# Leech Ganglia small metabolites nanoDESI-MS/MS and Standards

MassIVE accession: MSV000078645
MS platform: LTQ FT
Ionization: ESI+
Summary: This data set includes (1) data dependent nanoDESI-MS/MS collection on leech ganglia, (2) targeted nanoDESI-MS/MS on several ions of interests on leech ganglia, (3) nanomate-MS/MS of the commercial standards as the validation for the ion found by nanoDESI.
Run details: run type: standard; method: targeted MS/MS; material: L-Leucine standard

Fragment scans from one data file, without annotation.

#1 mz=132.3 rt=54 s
         m/z      rel_int
        50.5           20
        51.4           18
        52.4           27
        53.4           27
        55.2           17
        56.1           17
        57.0           20
        58.0           18
        59.0           24
        59.9           17
        61.0           23
        61.9           25
        62.8           22
        63.8           18
        65.8           23
        66.9           17
        67.8           20
        68.6           17
        71.5           18
        72.6           17
        74.6           20
        75.7           20
        79.4           18
        86.1          100
        87.9           15
        89.0           14
       109.9           10
       127.2            9

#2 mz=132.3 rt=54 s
         m/z      rel_int
        54.1           12
        55.2           17
        56.1           13
        57.0           15
        58.1           18
        59.1           15
        60.3           22
        61.4           18
        62.2           13
        64.0           17
        65.2           15
        66.2           16
        67.0           12
        68.0           15
        69.1           21
        71.2           13
        72.9           16
        75.7           14
        77.5           15
        78.4           12
        82.0           12
        83.0           16
        85.1           13
        86.1          100
        87.2           12
        88.4           13
        92.4           13
       104.6           12

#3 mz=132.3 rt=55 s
         m/z      rel_int
        50.8           16
        53.0           19
        53.9           16
        54.8           17
        55.8           17
        56.8           17
        58.0           19
        60.0           19
        61.0           17
        62.1           16
        63.1           19
        65.1           16
        66.0           10
        67.8           22
        68.9           16
        69.8           17
        70.9           16
        72.6           16
        74.3           16
        75.3           17
        76.2           15
        80.3           15
        84.6           19
        86.1          100
        90.7           16
       112.1            9
       115.2            9
       117.9            9

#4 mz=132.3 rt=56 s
         m/z      rel_int
        50.5           17
        51.5           16
        52.7           19
        54.6           16
        55.8           24
        56.8           18
        57.9           19
        59.0           17
        60.0           16
        60.9           23
        62.0           18
        62.9           19
        63.8           21
        64.9           21
        66.0           23
        67.0           22
        67.8           21
        68.6           14
        71.6           15
        73.6           19
        75.6           16
        78.5           18
        81.6           15
        84.1           11
        85.0           12
        86.1          100
        90.1           11
        96.3           14

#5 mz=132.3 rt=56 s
         m/z      rel_int
        51.6           17
        52.8           22
        54.0           16
        55.1           19
        56.2           19
        57.2           17
        58.2           15
        59.2           20
        60.2           17
        61.2           17
        62.3           15
        63.3           18
        64.4           21
        65.5           15
        67.5           17
        69.5           16
        73.1            9
        74.0           11
        75.0           13
        76.0           15
        77.2           16
        82.0           10
        86.1          100
        92.9           14
       107.1            9
       108.1            9
       123.1            9

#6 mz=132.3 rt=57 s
         m/z      rel_int
        50.5           15
        53.3           16
        55.9           15
        56.9           16
        57.9           16
        59.0           15
        60.0           21
        61.1           22
        61.9           15
        62.9           16
        64.0           19
        65.1           17
        66.1           19
        66.9           17
        67.8           16
        68.7           17
        69.6           14
        70.7           14
        71.9           20
        72.7           15
        74.0           19
        74.9           14
        75.8           14
        78.8           15
        80.0           14
        80.9           14
        84.0           14
        86.1          100

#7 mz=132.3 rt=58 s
         m/z      rel_int
        50.5           24
        51.7           24
        52.6           17
        53.5           16
        56.2           19
        57.2           22
        58.1           19
        59.0           21
        60.0           23
        60.9           15
        62.0           18
        62.8           17
        65.5           20
        67.4           15
        69.4           18
        70.4           15
        73.6           15
        75.6           16
        76.6           19
        78.5           18
        79.5           15
        81.9           18
        83.1           15
        86.1          100
        90.0           14
        92.1           12
        98.0           12
       108.9           11

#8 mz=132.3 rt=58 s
         m/z      rel_int
        50.5           23
        52.4           22
        53.4           25
        54.4           22
        55.5           24
        56.5           20
        57.6           18
        58.6           25
        60.5           14
        62.6           16
        63.8           18
        64.7           16
        66.8           22
        67.7           17
        69.9           15
        71.8           17
        80.1            7
        86.1          100
       108.0           10
       111.1            8
       115.1            7
       124.1            9
       128.0            9

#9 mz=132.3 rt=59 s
         m/z      rel_int
        51.5           15
        52.7           14
        54.7           15
        55.6           19
        56.6           17
        57.6           16
        58.8           15
        61.9           17
        62.9           16
        63.9           16
        64.9           16
        67.6           22
        68.6           15
        70.9           13
        72.1           16
        73.2           18
        80.4           16
        81.3           14
        83.5           18
        84.7           16
        86.1          100
        87.0           12
        91.6           14
        95.9           13
       101.5           15
       107.0            8
       109.1            9
       120.9           10

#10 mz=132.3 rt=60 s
         m/z      rel_int
        52.9           19
        54.2           17
        55.1           16
        56.2           17
        57.3           16
        58.4           25
        59.3           16
        60.3           18
        61.3           16
        62.3           21
        65.3           19
        66.3           15
        67.4           16
        70.0            9
        70.9           16
        71.9           18
        81.3           15
        82.4           16
        86.1          100
        97.1           10
        98.0           10
       100.0           11
       105.9           14
       107.0           10
       109.0            9
       109.9           12

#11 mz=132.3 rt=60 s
         m/z      rel_int
        50.5           19
        52.4           21
        53.6           22
        54.6           18
        55.8           24
        56.9           17
        58.7           17
        59.8           22
        60.7           20
        62.7           19
        63.7           25
        64.7           23
        65.9           24
        66.9           18
        68.0           23
        68.9           17
        74.3           18
        81.1           14
        82.1           20
        86.1          100
        86.9           10
        92.8           18
       100.1            9
       116.9           12

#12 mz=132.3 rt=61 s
         m/z      rel_int
        51.3           14
        53.3           15
        55.5           24
        56.5           21
        57.5           21
        58.5           19
        60.3           16
        61.2           15
        63.1           15
        64.1           13
        65.2           19
        68.3           21
        70.5           20
        72.4           14
        76.1           10
        78.1            7
        79.0           13
        80.0            9
        81.0           14
        81.9           14
        86.1          100
        88.0           15
        89.9           12
        90.8           14
        92.9           10
       101.4           15
       104.9           10
